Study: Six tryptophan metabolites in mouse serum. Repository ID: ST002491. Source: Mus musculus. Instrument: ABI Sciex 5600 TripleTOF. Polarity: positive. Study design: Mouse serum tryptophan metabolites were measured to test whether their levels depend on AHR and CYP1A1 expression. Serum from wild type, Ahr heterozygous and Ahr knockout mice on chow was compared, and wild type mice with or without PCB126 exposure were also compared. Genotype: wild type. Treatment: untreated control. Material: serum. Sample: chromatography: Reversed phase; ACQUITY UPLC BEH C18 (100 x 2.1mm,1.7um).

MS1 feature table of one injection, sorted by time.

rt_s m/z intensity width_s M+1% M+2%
1007 685.4801 2.8e2 10 - -
1007 493.3507 2.8e2 12 - -
1010 351.2402 7.7e2 45 - -
1010 410.2362 7.2e2 12 - -
1010 408.2407 7.2e2 31 - -
1010 598.3857 6.4e2 12 - -
1010 383.1876 5.6e2 19 - -
1010 521.3410 5.4e2 45 - -
1010 348.2012 4.0e2 48 - -
1010 616.4629 4.0e2 31 - -
1010 658.4739 2.8e2 21 - -
1012 570.4577 1.3e3 19 - -
1012 292.2122 4.8e2 10 - -
1012 575.4135 4.2e2 17 - -
1012 542.3210 3.4e2 12 - -
1015 308.1901 1.5e3 10 - -
1015 365.1906 1.4e3 10 - -
1015 333.2392 1.4e3 10 - -
1015 328.1584 1.3e3 10 - -
1015 267.1622 1.0e3 19 - -
1015 406.1910 1.0e3 10 - -
1015 327.2321 9.9e2 10 - -
1015 324.1625 9.5e2 10 - -
1015 531.3871 8.6e2 19 42 -
1015 348.2873 8.0e2 14 - -
1015 311.2575 5.3e2 19 - -
1017 536.4066 1.2e3 10 39 -
1017 326.3056 9.6e2 14 - -
1017 350.3275 6.6e2 17 - -
1017 823.5549 5.4e2 26 - -
1017 167.0701 1.9e2 31 - -
1019 606.4510 1.3e3 19 - -
1019 614.4840 9.5e2 19 - -
1019 337.2231 6.1e2 29 - -
1019 902.5439 5.5e2 14 - -
1019 350.2817 5.1e2 17 - -
1019 333.2993 4.2e2 12 - -
1019 619.4381 4.0e2 17 - -
1019 195.1224 2.7e2 14 - -
1019 149.0239 2.6e2 10 - -
